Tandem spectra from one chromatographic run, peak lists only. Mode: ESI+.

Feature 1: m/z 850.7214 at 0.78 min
BEGIN PEAKS
122.9245;1.000
165.9671;0.094
190.9121;0.333
206.8862;0.193
212.8524;0.069
234.9888;0.138
242.9257;0.106
258.8999;0.438
274.8744;0.564
394.8755;0.095
410.8492;0.141
462.8612;0.065
478.8389;0.101
552.6666;0.077
END PEAKS

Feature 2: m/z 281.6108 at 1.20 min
BEGIN PEAKS
83.0606;0.043
85.0286;0.027
95.0607;0.136
105.0703;0.039
110.0718;0.028
119.0735;0.123
124.0877;0.025
134.0972;1.000
135.1005;0.056
136.0877;0.026
209.0939;0.024
END PEAKS

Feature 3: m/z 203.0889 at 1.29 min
BEGIN PEAKS
69.0695;0.163
86.0960;1.000
203.0889;0.185
END PEAKS

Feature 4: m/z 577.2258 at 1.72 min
BEGIN PEAKS
134.0963;1.000
170.0556;0.022
249.1234;0.131
254.1127;0.024
269.0891;0.025
280.1659;0.023
297.1208;0.029
317.1110;0.027
329.1094;0.129
341.1098;0.047
370.1359;0.034
398.1324;0.066
416.1424;0.161
577.2269;0.105
END PEAKS

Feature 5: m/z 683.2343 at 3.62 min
BEGIN PEAKS
116.0701;0.124
183.0587;0.026
185.0914;0.027
213.0886;0.033
213.1233;1.000
227.0486;0.185
328.1512;0.048
338.0820;0.035
339.7005;0.020
431.9161;0.025
453.0986;0.024
519.5629;0.024
END PEAKS

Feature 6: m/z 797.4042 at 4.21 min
BEGIN PEAKS
114.0465;0.054
119.8653;0.068
138.1266;0.070
183.1501;0.098
192.9540;0.078
224.8963;0.078
245.0759;0.113
284.1250;0.172
417.1623;1.000
504.8553;0.093
627.2949;0.117
END PEAKS

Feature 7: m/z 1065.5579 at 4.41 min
BEGIN PEAKS
155.0812;0.089
200.1393;0.085
228.1357;0.056
231.0982;0.334
268.1649;0.078
318.1311;0.064
325.1879;0.050
327.2042;0.101
415.1846;0.066
472.2053;0.141
509.2717;0.049
594.3651;0.059
739.3629;1.000
1065.5594;0.255
END PEAKS

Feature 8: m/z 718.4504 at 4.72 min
BEGIN PEAKS
83.9717;0.044
84.0813;0.053
86.0970;0.061
129.1040;0.635
221.1323;0.265
226.1587;1.000
270.1850;0.101
321.2321;0.109
339.2448;0.297
373.2853;0.091
437.3352;0.054
470.3416;0.556
587.3626;0.152
641.9332;0.051
END PEAKS

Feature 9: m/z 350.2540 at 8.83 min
BEGIN PEAKS
75.0259;0.042
87.0623;0.037
91.0208;0.047
105.0728;0.416
107.0522;0.053
109.0314;0.193
115.0936;0.157
121.0684;0.061
133.1042;1.000
135.0834;0.167
143.0886;0.403
156.1201;0.071
171.1199;0.610
218.1579;0.045
END PEAKS

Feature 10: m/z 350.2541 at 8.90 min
BEGIN PEAKS
87.0623;0.239
91.0207;0.162
105.0728;0.475
109.0317;0.124
115.0936;0.783
117.0733;0.067
133.1042;0.957
135.0836;0.252
143.0887;0.646
144.1198;0.054
156.1203;0.048
171.1201;1.000
218.1578;0.075
END PEAKS

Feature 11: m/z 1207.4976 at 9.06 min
BEGIN PEAKS
118.9846;0.042
119.9380;0.040
142.8985;0.046
166.1606;0.059
173.0211;0.167
181.1922;0.055
261.0373;0.321
335.0746;1.000
387.2800;0.072
474.1710;0.060
622.3486;0.068
773.9415;0.066
END PEAKS

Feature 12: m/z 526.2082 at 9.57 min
BEGIN PEAKS
87.0443;0.048
89.0600;1.000
95.0858;0.020
133.0867;0.695
177.1133;0.142
183.1753;0.094
215.9583;0.065
239.1504;0.051
271.9849;0.151
283.1784;0.052
327.2041;0.494
END PEAKS

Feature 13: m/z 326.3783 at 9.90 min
BEGIN PEAKS
83.9010;0.060
125.0583;0.055
180.1805;0.055
186.2228;0.212
233.9004;0.116
243.8864;0.070
270.2731;0.062
308.7977;0.062
311.2574;0.072
326.3808;1.000
END PEAKS

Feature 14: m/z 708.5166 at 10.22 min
BEGIN PEAKS
81.0705;0.078
83.0861;0.076
89.0604;0.069
92.1274;0.055
95.0864;0.091
109.1020;0.084
205.7814;0.060
237.2268;0.054
495.2716;0.163
551.3404;0.078
567.5089;1.000
607.3972;0.103
657.7449;0.052
663.4598;0.084
END PEAKS

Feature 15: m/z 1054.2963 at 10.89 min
BEGIN PEAKS
149.0443;0.378
167.0550;0.144
221.0842;0.442
225.0426;0.301
239.0944;0.349
281.0512;0.338
285.0097;0.251
299.0616;0.706
341.0175;0.171
344.9760;0.164
355.0689;1.000
359.0277;0.389
415.0358;0.169
429.0879;0.312
END PEAKS

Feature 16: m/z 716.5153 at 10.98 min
BEGIN PEAKS
87.0451;0.154
89.0608;1.000
103.0403;0.226
131.0721;0.045
133.0878;0.648
175.0993;0.032
177.1150;0.148
221.1420;0.048
265.1693;0.021
283.1803;0.022
309.1959;0.027
459.2882;0.025
503.3150;0.233
517.2948;0.041
END PEAKS

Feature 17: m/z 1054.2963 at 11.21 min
BEGIN PEAKS
149.0448;0.510
221.0847;0.647
225.0432;0.432
239.0952;0.456
281.0517;0.417
285.0101;0.261
299.0621;0.918
300.0623;0.298
301.0601;0.239
355.0697;1.000
356.0703;0.469
357.0677;0.432
359.0284;0.427
429.0888;0.252
END PEAKS

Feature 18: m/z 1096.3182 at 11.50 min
BEGIN PEAKS
105.9575;0.047
109.1393;0.046
119.0144;0.048
559.5181;0.926
560.5229;1.000
END PEAKS

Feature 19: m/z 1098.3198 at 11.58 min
BEGIN PEAKS
559.5167;0.491
560.5199;1.000
561.5231;0.501
END PEAKS

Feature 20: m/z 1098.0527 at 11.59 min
BEGIN PEAKS
559.5171;0.490
560.5203;1.000
561.5234;0.508
END PEAKS

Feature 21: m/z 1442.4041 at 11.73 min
BEGIN PEAKS
149.0448;0.191
167.0550;0.092
221.0847;0.111
225.0434;0.145
239.0951;0.084
268.9785;0.155
281.0525;0.175
285.0103;0.445
299.0626;0.438
341.0189;0.188
355.0703;1.000
359.0285;0.502
371.1010;0.214
429.0892;0.357
END PEAKS

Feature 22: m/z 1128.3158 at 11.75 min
BEGIN PEAKS
149.0446;0.419
167.0556;0.163
221.0849;0.699
225.0430;0.421
239.0954;0.567
281.0513;0.409
285.0112;0.296
295.1038;0.178
299.0627;0.716
341.0173;0.262
355.0703;1.000
359.0290;0.646
415.0366;0.193
429.0898;0.594
END PEAKS

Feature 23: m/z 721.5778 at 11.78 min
BEGIN PEAKS
347.2978;0.058
397.1901;0.026
397.2185;0.033
397.2817;1.000
END PEAKS

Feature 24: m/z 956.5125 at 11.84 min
BEGIN PEAKS
104.9264;0.365
114.4763;0.329
125.4394;0.370
149.7831;1.000
752.5255;0.698
END PEAKS

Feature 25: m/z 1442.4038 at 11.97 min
BEGIN PEAKS
149.0450;0.159
221.0850;0.082
223.0630;0.083
225.0431;0.162
268.9784;0.150
281.0520;0.225
285.0106;0.352
299.0628;0.413
341.0184;0.201
355.0706;1.000
359.0290;0.544
371.1034;0.197
415.0383;0.117
429.0899;0.259
END PEAKS

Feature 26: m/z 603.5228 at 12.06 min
BEGIN PEAKS
89.0600;0.271
90.0636;0.046
133.0864;0.130
134.0891;0.045
138.1705;0.034
603.5284;1.000
END PEAKS

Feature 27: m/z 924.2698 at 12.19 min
BEGIN PEAKS
149.0445;0.124
167.0553;0.052
223.0636;0.134
225.0430;0.103
268.9781;0.114
281.0515;0.165
285.0099;0.401
299.0619;0.371
341.0176;0.170
355.0695;1.000
359.0281;0.492
371.1007;0.279
429.0886;0.327
445.1198;0.086
END PEAKS

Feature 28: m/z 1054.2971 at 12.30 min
BEGIN PEAKS
149.0450;0.498
167.0557;0.196
221.0847;0.600
225.0432;0.365
239.0953;0.451
281.0516;0.426
285.0101;0.289
299.0622;0.901
300.0630;0.328
355.0697;1.000
356.0704;0.540
359.0281;0.481
360.0284;0.210
429.0883;0.281
END PEAKS

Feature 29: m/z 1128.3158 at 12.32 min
BEGIN PEAKS
149.0447;0.466
221.0846;0.786
225.0435;0.469
239.0955;0.565
281.0522;0.283
285.0103;0.288
299.0622;0.840
300.0632;0.294
355.0701;1.000
356.0704;0.465
359.0287;0.656
360.0284;0.299
429.0889;0.502
430.0920;0.226
END PEAKS

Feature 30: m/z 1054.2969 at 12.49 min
BEGIN PEAKS
149.0446;0.365
167.0553;0.137
221.0843;0.475
225.0429;0.284
239.0947;0.362
281.0511;0.359
285.0098;0.251
299.0617;0.746
341.0170;0.151
344.9756;0.145
355.0689;1.000
359.0275;0.419
415.0357;0.189
429.0878;0.284
END PEAKS

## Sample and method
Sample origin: Amycolatopsis japonicum
Instrument: Orbitrap ID-X
Preparation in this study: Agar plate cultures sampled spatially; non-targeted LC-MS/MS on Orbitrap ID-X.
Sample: setting: agar plate; genotype: EDDS gene deletion mutant
Title: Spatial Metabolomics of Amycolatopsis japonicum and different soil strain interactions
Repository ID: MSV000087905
